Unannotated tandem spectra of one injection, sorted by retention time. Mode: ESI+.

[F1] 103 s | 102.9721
mass = [102.9698, 97.0312, 88.0255, 84.9585];
ab = [26, 19, 17, 100];

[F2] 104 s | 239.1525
mass = [239.1496, 223.0502, 212.9755, 212.9214, 200.9483, 195.1259, 177.1123, 151.0965, 133.0868, 89.0598];
ab = [100, 4, 5, 4, 4, 7, 24, 6, 35, 25];

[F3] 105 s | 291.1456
mass = [291.1432, 289.1782, 273.8979, 269.9231, 257.8999, 235.8953, 221.9173, 215.8930, 203.9140, 157.0824];
ab = [100, 13, 13, 13, 13, 12, 13, 13, 15, 25];

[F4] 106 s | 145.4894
mass = [142.9881, 133.9810, 128.0188, 126.9870, 124.9794, 122.9681, 118.9426, 115.9640, 106.9644, 84.9642];
ab = [35, 100, 12, 5, 20, 27, 23, 20, 69, 22];

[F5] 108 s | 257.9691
mass = [252.9530, 240.1520, 239.1508, 238.9591, 234.9546, 222.9034, 213.9199, 195.1185, 179.1215, 103.0774];
ab = [8, 49, 100, 6, 10, 7, 11, 8, 6, 6];

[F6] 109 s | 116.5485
mass = [116.5474, 116.1045, 115.5048];
ab = [61, 39, 100];

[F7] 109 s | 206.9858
mass = [191.0974, 188.9772, 188.1259, 182.9811, 178.0651, 170.9603, 170.0098, 152.9513, 133.0835, 96.9940];
ab = [47, 100, 47, 55, 33, 54, 42, 56, 57, 40];

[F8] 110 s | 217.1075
mass = [217.1049, 209.0658, 200.0025, 198.9606, 194.1255, 188.9714, 180.9484, 174.9456, 157.0858, 84.9619];
ab = [100, 10, 4, 4, 4, 5, 3, 4, 11, 4];

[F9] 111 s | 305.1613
mass = [305.1572, 303.1381, 297.9136, 280.9438, 277.9388, 257.0242, 239.0277, 219.0416, 165.0688, 137.1270];
ab = [100, 13, 10, 16, 9, 7, 8, 7, 11, 9];

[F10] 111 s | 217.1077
mass = [217.1054, 211.0390, 209.0696, 208.9338, 198.9592, 176.0163, 162.9492, 157.0807, 128.0871, 84.9603];
ab = [100, 5, 6, 4, 10, 6, 4, 6, 3, 4];

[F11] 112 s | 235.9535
mass = [219.0488, 216.9380, 209.0707, 209.0312, 198.9309, 180.9175, 164.9219, 139.0403, 122.0266, 115.0075];
ab = [90, 78, 81, 43, 59, 100, 43, 52, 55, 37];

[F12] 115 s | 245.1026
mass = [245.0993, 239.0023, 215.9965, 214.9169, 207.0513, 200.9154, 191.0291, 182.8050, 131.9236, 123.1154];
ab = [100, 10, 1, 12, 7, 5, 5, 2, 9, 6];

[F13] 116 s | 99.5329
mass = [99.5317, 97.0278, 90.5243, 79.6395];
ab = [70, 100, 67, 7];

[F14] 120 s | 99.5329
mass = [99.5310, 97.0284, 90.5282, 88.0234, 79.0284];
ab = [73, 53, 31, 100, 28];

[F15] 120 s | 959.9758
mass = [959.9734, 838.7281, 826.5981, 739.2728, 688.0182, 685.6993, 677.2676, 638.7443, 598.2302, 491.9253];
ab = [100, 8, 8, 10, 6, 10, 15, 9, 7, 11];

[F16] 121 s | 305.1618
mass = [303.1396, 285.9453, 281.9117, 277.9435, 276.9312, 269.9158, 222.9209, 213.8837, 206.0603, 99.9932];
ab = [100, 37, 46, 38, 57, 38, 36, 47, 40, 49];

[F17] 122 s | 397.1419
mass = [353.1407, 352.1335, 351.1319, 330.8829, 307.1088, 267.1341, 263.0762, 219.0562, 185.0943, 117.0905];
ab = [10, 23, 100, 5, 7, 9, 8, 10, 5, 7];

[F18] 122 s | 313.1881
mass = [305.8858, 295.9252, 294.9225, 268.9839, 259.8961, 258.8991, 175.9377, 145.0923, 97.0465, 89.0589];
ab = [31, 42, 100, 32, 31, 80, 33, 41, 36, 36];

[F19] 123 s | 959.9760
mass = [902.6008, 900.3203, 826.6712, 790.1232, 717.1677, 709.1920, 607.2528, 583.8176, 507.9874];
ab = [36, 82, 46, 37, 31, 100, 87, 68, 34];

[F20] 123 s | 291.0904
mass = [291.0863, 228.9336, 212.9163, 207.0627, 193.9476, 163.0363, 147.0421, 140.0430, 139.0418, 123.0458];
ab = [80, 25, 27, 29, 26, 30, 33, 28, 100, 95];

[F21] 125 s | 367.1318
mass = [367.1266, 323.1290, 322.1260, 321.1227, 277.0971, 251.0800, 234.0730, 233.0728, 207.0537, 189.0442];
ab = [6, 4, 6, 100, 12, 14, 4, 15, 11, 9];

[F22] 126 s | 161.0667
mass = [161.0645, 148.0567, 143.9944, 143.0075, 139.0509, 138.9961, 126.0469, 125.9862, 97.0681, 84.9593];
ab = [100, 4, 9, 2, 20, 2, 8, 5, 2, 7];

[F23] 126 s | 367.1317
mass = [322.1274, 321.1675, 321.1222, 278.1025, 277.0943, 251.0812, 233.0712, 225.0654, 207.0551, 189.0523];
ab = [17, 2, 100, 3, 26, 10, 8, 3, 9, 3];

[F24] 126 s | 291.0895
mass = [291.0911, 242.9046, 226.8983, 186.0796, 165.0529, 147.0417, 140.0414, 139.0411, 135.0435, 123.0439];
ab = [100, 26, 25, 26, 48, 32, 24, 74, 27, 93];

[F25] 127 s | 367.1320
mass = [322.1256, 321.1225, 295.1116, 278.1023, 277.0956, 251.0791, 233.0712, 207.0610, 189.0448];
ab = [10, 100, 3, 2, 18, 9, 9, 2, 5];

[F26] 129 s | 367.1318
mass = [367.1289, 323.1273, 322.1243, 321.1224, 295.1100, 277.0970, 251.0804, 233.0716, 207.0534, 189.0428];
ab = [3, 2, 12, 100, 3, 13, 12, 14, 6, 5];

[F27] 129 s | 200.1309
mass = [196.9921, 182.9773, 176.9886, 175.9593, 163.0771, 154.1224, 140.1127, 123.0805, 112.1157, 103.0652];
ab = [56, 63, 100, 50, 34, 42, 52, 39, 81, 44];

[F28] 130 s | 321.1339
mass = [321.1306, 319.1811, 319.1417, 299.8971, 297.8986, 277.0995, 236.0393, 205.9183, 137.0598, 129.1017];
ab = [100, 9, 41, 9, 11, 11, 13, 14, 9, 11];

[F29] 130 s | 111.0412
mass = [107.9695, 101.1278, 92.9881, 88.0256, 79.0136, 74.9932];
ab = [27, 13, 31, 100, 26, 64];

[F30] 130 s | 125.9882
mass = [120.9778, 117.0371, 117.0119, 108.9884, 106.9418, 99.0035, 98.0563];
ab = [53, 36, 88, 46, 58, 100, 16];

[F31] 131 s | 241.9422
mass = [241.9395, 218.0092, 214.9268, 201.9489, 196.9689, 193.9473, 182.0392, 181.1550, 181.0849, 123.1179];
ab = [95, 80, 83, 92, 95, 100, 76, 81, 76, 75];

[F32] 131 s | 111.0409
mass = [108.5369, 100.4416, 99.5312, 98.8187, 98.5164, 90.5258, 85.5206, 79.0194, 74.9722];
ab = [19, 4, 100, 6, 14, 74, 14, 14, 17];

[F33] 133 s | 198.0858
mass = [198.0833, 193.0482, 180.9904, 180.9489, 176.0686, 174.9787, 167.9938, 167.0639, 154.0587, 123.0250];
ab = [100, 3, 3, 4, 24, 9, 4, 3, 3, 3];

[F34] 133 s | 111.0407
mass = [100.0342, 99.0147, 97.0293, 91.0298, 79.0192];
ab = [46, 58, 100, 33, 42];

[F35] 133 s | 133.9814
mass = [133.9809, 125.9784, 124.9804, 117.0791, 115.9687, 97.9944];
ab = [100, 25, 64, 22, 40, 19];

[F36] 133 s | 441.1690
mass = [397.1601, 396.1623, 395.2328, 395.1594, 365.9423, 351.1304, 307.1112, 291.9097, 275.1782, 263.0790];
ab = [4, 16, 4, 100, 6, 18, 7, 4, 4, 8];

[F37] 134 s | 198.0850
mass = [198.0826, 181.0353, 179.9918, 177.9185, 176.9818, 176.0722, 174.9818, 167.0675, 145.0521, 106.9892];
ab = [100, 3, 4, 4, 6, 26, 28, 6, 8, 4];

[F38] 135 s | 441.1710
mass = [426.4848, 396.1566, 395.1586, 357.3729, 351.1314, 343.9358, 278.3202, 261.0603, 233.0770, 219.0527];
ab = [6, 16, 100, 5, 12, 6, 5, 8, 6, 6];

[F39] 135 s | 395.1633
mass = [395.1612, 393.1847, 386.8885, 375.1184, 348.1650, 301.9104, 273.8833, 175.0237, 155.1166, 120.0784];
ab = [100, 37, 29, 46, 28, 25, 28, 30, 27, 29];

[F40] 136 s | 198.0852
mass = [198.0828, 187.0348, 184.1394, 176.0720, 176.0118, 174.9765, 154.0585, 152.0575, 145.0511, 139.9337];
ab = [100, 14, 14, 31, 12, 19, 37, 14, 17, 10];

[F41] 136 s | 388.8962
mass = [388.8911, 370.8878, 352.8710, 337.8763, 316.8603, 313.9367, 311.9312, 285.1981, 271.8788, 252.0550];
ab = [100, 43, 33, 26, 44, 31, 32, 29, 29, 31];

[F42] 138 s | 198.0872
mass = [198.0852, 179.1174, 177.0155, 176.0710, 174.9720, 163.0321, 154.0565, 153.0493, 145.0559, 117.0401];
ab = [100, 24, 24, 38, 67, 35, 34, 25, 48, 24];

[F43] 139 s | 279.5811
mass = [269.9220, 268.2010, 260.9101, 259.0694, 254.9177, 233.9023, 221.9244, 207.8867, 193.9424, 190.0584];
ab = [100, 42, 44, 46, 47, 46, 53, 58, 49, 43];

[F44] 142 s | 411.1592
mass = [409.2053, 409.1937, 366.1539, 365.3355, 365.1487, 359.8854, 352.3964, 251.0851, 136.0770, 86.0961];
ab = [15, 13, 53, 12, 100, 16, 13, 12, 14, 19];

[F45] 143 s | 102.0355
mass = [99.9229, 99.0246, 93.0740, 92.0227, 88.0379, 88.0232, 84.9606, 79.0174];
ab = [5, 33, 26, 29, 32, 44, 100, 65];

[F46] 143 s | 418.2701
mass = [418.2666, 402.2450, 401.2379, 357.2095, 341.8742, 284.8902, 221.1334, 177.1101, 145.0838, 133.0880];
ab = [7, 19, 100, 7, 11, 6, 6, 8, 8, 11];

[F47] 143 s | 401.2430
mass = [401.2383, 380.9093, 357.2232, 320.9154, 315.3521, 207.1218, 189.1078, 133.0842, 102.0644, 89.0627];
ab = [100, 20, 14, 15, 15, 20, 29, 22, 13, 16];

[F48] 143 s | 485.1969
mass = [482.8826, 464.8730, 446.8623, 441.1890, 440.1929, 439.1830, 428.8454, 395.1613, 374.8251, 351.1395];
ab = [8, 19, 11, 7, 12, 100, 7, 12, 10, 12];

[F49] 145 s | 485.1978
mass = [482.8935, 467.7175, 464.8773, 440.1857, 439.1878, 428.8543, 410.8410, 392.8337, 368.8865, 315.8522];
ab = [22, 21, 41, 49, 100, 21, 46, 21, 38, 19];

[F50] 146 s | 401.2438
mass = [399.6931, 378.4106, 377.8655, 318.0538, 296.1870, 295.1779, 267.8459, 189.1127, 151.1502, 133.0862];
ab = [91, 65, 52, 59, 66, 49, 62, 100, 51, 83];

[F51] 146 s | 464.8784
mass = [464.8768, 447.8629, 446.8592, 428.8516, 392.8340, 390.8567, 368.8866, 332.8698, 314.8505, 296.8468];
ab = [100, 18, 44, 47, 29, 22, 30, 46, 20, 18];

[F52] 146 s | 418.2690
mass = [402.2442, 401.2342, 398.8702, 396.8558, 369.0294, 345.8104, 340.9063, 329.9095, 296.8388, 291.8834];
ab = [42, 100, 64, 52, 35, 34, 37, 35, 35, 37];

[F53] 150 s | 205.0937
mass = [205.0922, 189.0450, 183.0778, 174.9842, 169.0845, 161.1072, 161.0680, 145.0165, 139.0528, 105.0383];
ab = [100, 2, 18, 1, 1, 2, 12, 3, 3, 1];

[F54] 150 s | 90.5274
mass = [90.5258, 88.5222, 88.0244];
ab = [21, 26, 100];

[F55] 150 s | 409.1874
mass = [409.1834, 407.1870, 388.8821, 370.8837, 368.8914, 353.8834, 347.8853, 329.0860, 232.9311, 221.0518];
ab = [100, 22, 7, 13, 17, 7, 7, 7, 8, 8];

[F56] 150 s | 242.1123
mass = [242.1098, 220.0989, 204.9109, 203.9119, 195.0429, 189.0854, 176.0743, 168.1393, 152.0585, 97.1038];
ab = [100, 13, 4, 3, 4, 4, 4, 3, 4, 3];

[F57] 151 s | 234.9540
mass = [234.9537, 219.0542, 216.9538, 211.0731, 207.0558, 201.9416, 198.9305, 191.0569, 163.0240, 110.0743];
ab = [100, 12, 19, 6, 9, 16, 12, 8, 8, 13];

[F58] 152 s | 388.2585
mass = [388.2533, 371.2393, 370.8808, 368.8804, 352.8735, 350.8718, 303.8632, 292.9026, 281.9283, 161.0976];
ab = [40, 26, 100, 43, 23, 26, 30, 21, 28, 22];

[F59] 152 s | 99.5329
mass = [97.0304, 88.0262, 80.9957, 79.0172];
ab = [100, 60, 16, 18];

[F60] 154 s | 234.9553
mass = [234.9525, 219.0480, 217.9418, 216.9405, 213.0800, 207.0532, 198.9346, 166.9093, 147.0378, 89.0573];
ab = [100, 11, 8, 30, 10, 15, 8, 10, 9, 8];

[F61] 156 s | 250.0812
mass = [250.0785, 239.9374, 237.0315, 234.9543, 213.9174, 201.0059, 193.0617, 154.0425, 119.0209, 107.0508];
ab = [100, 31, 31, 19, 16, 30, 37, 24, 24, 49];

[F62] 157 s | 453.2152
mass = [453.2102, 451.2159, 414.8606, 408.3666, 393.2334, 329.9195, 307.1703, 205.0462, 187.0873, 171.1157];
ab = [100, 28, 5, 5, 7, 4, 5, 4, 5, 4];

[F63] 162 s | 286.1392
mass = [286.1355, 275.0853, 266.0811, 264.1232, 263.0678, 219.0554, 210.8878, 176.0852, 159.9131, 145.0178];
ab = [100, 5, 5, 17, 4, 6, 5, 4, 4, 5];

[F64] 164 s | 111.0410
mass = [111.0408, 102.0247, 100.0343, 90.9395, 79.0250];
ab = [58, 15, 100, 81, 80];

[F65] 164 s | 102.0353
mass = [100.0319, 97.0300, 88.0238, 84.9606];
ab = [20, 10, 43, 100];

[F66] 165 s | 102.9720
mass = [102.9712, 84.9615];
ab = [19, 100];

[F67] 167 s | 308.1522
mass = [308.1490, 306.1641, 286.1379, 283.1210, 279.1277, 274.1591, 263.0800, 233.1039, 198.0804, 185.9157];
ab = [100, 4, 25, 6, 4, 4, 8, 5, 7, 4];

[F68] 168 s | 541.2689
mass = [541.2619, 539.2686, 519.0070, 507.5073, 464.8774, 446.8688, 343.7980, 293.8937, 290.0878, 181.0471];
ab = [100, 31, 6, 9, 4, 5, 4, 4, 4, 5];

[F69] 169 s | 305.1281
mass = [285.1422, 283.1234, 282.1235, 278.0995, 277.0950, 251.0888, 211.0684, 207.0507, 130.9944, 89.0570];
ab = [16, 21, 100, 16, 22, 33, 14, 15, 14, 14];

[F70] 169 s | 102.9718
mass = [102.9699, 84.9610];
ab = [20, 100];

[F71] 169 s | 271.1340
mass = [258.1123, 254.9569, 252.9646, 249.1121, 234.9510, 224.9320, 216.9394, 198.9318, 194.9106, 157.0842];
ab = [17, 16, 100, 18, 84, 17, 46, 24, 24, 25];

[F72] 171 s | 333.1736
mass = [333.1715, 331.1947, 331.1604, 330.9420, 304.9143, 295.9161, 294.9211, 173.1008, 167.0711, 89.0623];
ab = [100, 22, 34, 18, 11, 18, 25, 14, 13, 18];

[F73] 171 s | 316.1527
mass = [316.1519, 314.1369, 314.1096, 305.0959, 276.9375, 231.0414, 224.0737, 223.0614, 187.0704, 149.0600];
ab = [100, 17, 12, 28, 10, 7, 10, 8, 8, 13];

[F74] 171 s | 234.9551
mass = [219.0517, 217.9378, 216.9383, 207.0549, 198.9270, 191.0607, 189.9353, 189.0464, 176.9292, 145.0161];
ab = [100, 50, 49, 51, 62, 77, 55, 50, 54, 50];

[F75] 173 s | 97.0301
mass = [78.9999];
ab = [100];

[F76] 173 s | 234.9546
mass = [234.9531, 230.9501, 219.0585, 219.0102, 216.9385, 215.0757, 209.0515, 201.0619, 198.9299, 166.9304];
ab = [100, 6, 27, 8, 9, 14, 9, 10, 22, 12];

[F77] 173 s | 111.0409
mass = [108.5340, 108.5133, 101.5272, 100.5321, 99.5317, 98.5094, 97.0293, 90.5258, 88.0270, 79.0173];
ab = [25, 3, 23, 10, 100, 28, 27, 88, 48, 21];

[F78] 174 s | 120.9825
mass = [120.9821, 103.9755, 102.9720, 102.0122, 85.0107, 84.9600];
ab = [55, 5, 54, 6, 5, 100];

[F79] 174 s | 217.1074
mass = [217.1056, 208.1030, 176.9720, 174.9733, 173.0502, 133.0647];
ab = [100, 3, 4, 4, 4, 3];

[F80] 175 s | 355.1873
mass = [355.1836, 353.1711, 336.9162, 325.9400, 314.8688, 308.9092, 300.1170, 273.0389, 265.1125, 221.0695];
ab = [100, 8, 5, 6, 5, 7, 5, 6, 5, 5];

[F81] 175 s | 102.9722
mass = [102.9687, 98.0366, 88.0247, 84.9606, 79.0838, 74.9744];
ab = [19, 8, 10, 100, 4, 5];

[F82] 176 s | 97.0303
mass = [97.0342, 97.0054];
ab = [53, 100];

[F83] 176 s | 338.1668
mass = [338.1624, 336.0900, 325.8275, 319.8992, 308.0341, 306.8967, 297.8959, 276.9069, 241.9388, 196.9094];
ab = [100, 4, 4, 5, 5, 4, 5, 4, 4, 5];

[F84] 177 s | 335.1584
mass = [335.1547, 327.1755, 313.1364, 308.9031, 261.8799, 205.0945, 200.9435, 139.0525, 111.0414, 89.0595];
ab = [100, 16, 18, 13, 13, 9, 10, 14, 9, 10];

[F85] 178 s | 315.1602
mass = [315.1573, 293.1411, 275.0838, 262.1279, 233.0773, 207.0524, 189.0410, 183.0769, 178.1170, 89.0612];
ab = [100, 6, 5, 5, 4, 4, 5, 4, 4, 8];

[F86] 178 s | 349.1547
mass = [347.1472, 326.6501, 326.1483, 277.0995, 262.8740, 251.0810, 233.0676, 230.1510, 229.1430, 207.0541];
ab = [14, 21, 100, 22, 12, 16, 13, 13, 45, 12];

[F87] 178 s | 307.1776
mass = [307.1814, 305.1615, 299.9030, 269.9205, 260.9130, 210.1105, 188.0996, 177.1146, 151.0530, 133.0850];
ab = [28, 100, 41, 38, 28, 19, 22, 31, 24, 27];

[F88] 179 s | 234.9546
mass = [219.1008, 219.0558, 217.9426, 217.0146, 216.9738, 216.9409, 207.0397, 198.9344, 191.0621, 163.0657];
ab = [21, 25, 29, 23, 13, 100, 23, 21, 20, 33];

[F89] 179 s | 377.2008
mass = [377.1970, 375.1964, 360.1149, 357.8583, 329.8834, 266.9510, 261.1616, 245.1497, 197.0802, 157.0858];
ab = [100, 8, 9, 7, 8, 7, 9, 7, 8, 9];

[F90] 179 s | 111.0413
mass = [109.0392, 100.0311, 99.9123, 99.0154, 97.0270, 91.0274, 88.0233, 79.0162];
ab = [90, 28, 13, 60, 98, 83, 100, 66];

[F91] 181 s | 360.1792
mass = [360.1749, 358.1732, 357.6685, 263.1379, 253.1245, 244.9076, 210.0811, 177.0831, 172.0185, 89.0582];
ab = [100, 8, 4, 3, 4, 3, 3, 3, 3, 3];

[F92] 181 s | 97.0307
mass = [78.9963];
ab = [100];

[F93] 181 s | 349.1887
mass = [346.9014, 336.0937, 332.8949, 319.1072, 319.0720, 308.9027, 305.0466, 297.9029, 174.0878, 89.0628];
ab = [51, 50, 44, 48, 55, 51, 44, 100, 63, 49];

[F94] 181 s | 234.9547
mass = [234.9530, 219.0544, 213.9220, 209.0691, 200.9528, 198.9894, 198.9249, 193.9452, 153.9489, 84.0597];
ab = [100, 36, 18, 22, 22, 20, 22, 33, 16, 16];

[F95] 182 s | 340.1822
mass = [340.1778, 338.6750, 338.1701, 337.1838, 331.9064, 315.1113, 306.0982, 297.0974, 283.1709, 240.0818];
ab = [100, 6, 4, 2, 2, 3, 3, 2, 3, 2];

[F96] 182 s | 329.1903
mass = [329.1909, 312.9324, 299.9106, 294.9201, 276.9105, 257.1559, 204.8721, 177.1144, 133.0898, 89.0597];
ab = [68, 100, 28, 63, 28, 25, 23, 66, 99, 23];

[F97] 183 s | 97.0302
mass = [97.3047, 97.0086];
ab = [13, 100];

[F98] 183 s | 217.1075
mass = [217.1048, 211.1037, 209.0615, 204.0540, 198.9556, 188.9327, 181.9887, 178.0058, 163.0504, 159.1127];
ab = [100, 1, 3, 3, 11, 3, 5, 4, 3, 3];

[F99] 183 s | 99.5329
mass = [97.0263, 88.1049, 79.0181];
ab = [50, 5, 100];

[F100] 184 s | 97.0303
mass = [97.0645, 97.0087];
ab = [16, 100];

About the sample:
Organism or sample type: Homo sapiens
Instrument: maXis
Material: facial skin swab
Method: C18 reverse phase, ESI positive, maXis
Extract: ethanol-water 1:1
Clinical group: healthy
Title: Shiseido skin samples
